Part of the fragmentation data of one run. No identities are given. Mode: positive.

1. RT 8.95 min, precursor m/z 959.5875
Mass	104.101	110.066	120.075	129.093	136.067	159.082	184.062	185.066	185.116	212.089	219.147	230.102	312.132	339.269	340.273	367.169	370.186	462.271	480.280	481.290	496.318	504.315	522.324	522.433	523.328	524.327	525.325	544.303
RA	1368	273	254	673	315	505	3310	386	264	213	245	207	224	1112	424	241	211	277	1351	264	226	712	9999	260	2822	769	205	843

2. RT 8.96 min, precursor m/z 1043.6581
Mass	104.102	184.064	185.065	504.322	522.332	523.335	524.339	1043.657
RA	1284	3503	204	558	9999	2812	628	1205

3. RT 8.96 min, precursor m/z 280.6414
Mass	102.919	104.102	109.097	112.987	118.912	135.072	136.924	139.022	149.015	149.127	154.934	162.939	162.966	163.946	173.123	178.072	178.933	180.948	181.956	184.065	185.068	192.948	195.935	210.958	215.878	225.120	228.965	258.030
RA	2301	5663	1628	4389	3469	1327	8280	1221	1770	1256	2070	7328	1380	1274	1770	1362	2106	7099	1752	9999	1504	3008	1876	2459	1345	1310	1822	1681

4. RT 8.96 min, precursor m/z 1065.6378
Mass	104.102	105.104	120.077	124.992	129.096	136.070	138.047	139.043	166.052	184.064	339.271	384.114	441.214	473.236	485.241	486.246	487.245	522.330	523.335	536.357	541.813	544.312	545.315	546.320	547.327	626.437	1063.133	1065.636
RA	3383	351	292	224	460	219	228	219	234	976	242	221	207	224	4311	1640	412	1615	215	244	240	9999	3115	641	341	263	244	1091

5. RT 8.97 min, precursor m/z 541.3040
Mass	104.102	105.107	124.992	135.108	136.922	146.974	163.006	176.983	184.065	192.946	240.087	339.202	339.273	340.274	441.220	445.187	463.188	475.192	483.232	485.240	485.334	486.243	504.250	504.323	505.323	511.766	512.269	541.307
RA	4299	328	352	272	243	1361	267	311	961	328	303	448	2656	398	400	270	236	513	328	9999	241	1653	275	723	248	429	253	421

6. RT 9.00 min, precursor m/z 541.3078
Mass	104.103	142.086	146.976	163.143	169.146	174.963	176.984	178.178	184.065	203.038	221.983	239.096	240.091	338.672	339.276	340.274	340.313	361.261	372.162	419.394	441.217	463.184	485.246	485.326	486.250	493.354	504.330	512.778
RA	3078	330	1949	519	320	315	325	402	1111	339	349	315	485	344	1406	917	436	330	339	402	359	427	9999	601	1019	398	441	310

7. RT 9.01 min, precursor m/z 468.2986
Mass	98.983	135.112	136.924	146.030	151.140	155.005	173.060	184.068	216.057	237.983	239.916	253.245	255.255	279.019	291.165	293.298	296.289	296.350	297.291	313.292	316.109	327.138	327.282	327.366	328.285	329.290	382.020	459.205
RA	473	433	309	313	338	478	333	383	373	303	453	408	343	333	328	607	2035	318	1562	403	309	303	9999	373	2154	333	309	309

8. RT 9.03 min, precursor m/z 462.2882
Mass	95.084	115.988	124.108	136.060	137.131	147.113	149.051	170.058	173.023	188.999	202.969	239.125	239.254	242.100	262.255	280.102	283.078	292.292	293.297	308.285	310.302	311.309	335.180	359.844	390.271	416.228	417.227	462.285
RA	984	790	816	1348	1023	1205	764	907	945	907	855	777	829	829	777	933	777	9999	2047	777	3808	1658	816	777	1373	803	1671	881

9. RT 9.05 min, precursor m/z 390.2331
Mass	119.085	122.000	124.999	132.012	133.100	135.118	141.968	153.070	163.144	166.060	167.067	180.135	183.205	184.072	184.118	198.145	200.162	209.027	211.150	213.145	215.141	228.159	236.174	237.166	242.040	255.238	258.072	289.859
RA	749	798	1294	737	931	919	713	822	762	774	822	1173	834	9999	786	1124	846	749	713	870	822	846	822	726	737	834	774	726

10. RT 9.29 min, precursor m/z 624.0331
Mass	331.949	393.969	413.977	415.970	455.986	475.992	477.988	540.004	541.006	558.014	622.029	624.032
RA	254	495	307	246	372	347	568	1272	209	548	9999	232

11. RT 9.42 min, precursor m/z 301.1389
Mass	96.938	104.981	112.990	118.917	118.998	121.014	122.013	136.930	137.008	153.002	154.943	162.944	163.952	171.015	176.147	180.919	180.953	181.040	184.076	185.071	190.964	192.955	210.965	221.095	228.976	233.142	237.094	254.156
RA	1709	1745	2600	3855	1927	4055	1691	9999	4655	2181	7944	2583	1672	1308	1273	1418	2054	1400	5580	1582	2583	5580	2036	1836	2073	1308	1800	1509

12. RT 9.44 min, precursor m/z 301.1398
Mass	104.107	112.990	118.919	118.939	118.997	119.089	121.012	123.010	128.068	133.170	136.930	137.004	139.035	149.010	154.939	160.993	166.061	172.952	180.978	184.072	192.957	203.086	210.967	228.976	244.026	258.042	261.185	301.141
RA	5327	3486	6118	2632	3618	2269	7138	2861	2236	2597	9999	3520	2335	3222	8783	3191	3684	3125	2467	6840	6313	3222	6083	2895	2302	3684	2401	3781

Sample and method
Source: Homo sapiens
Acquired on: maXis
Method: aqueous extract, maXis
Material: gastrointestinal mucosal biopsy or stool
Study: Human dataset
Repository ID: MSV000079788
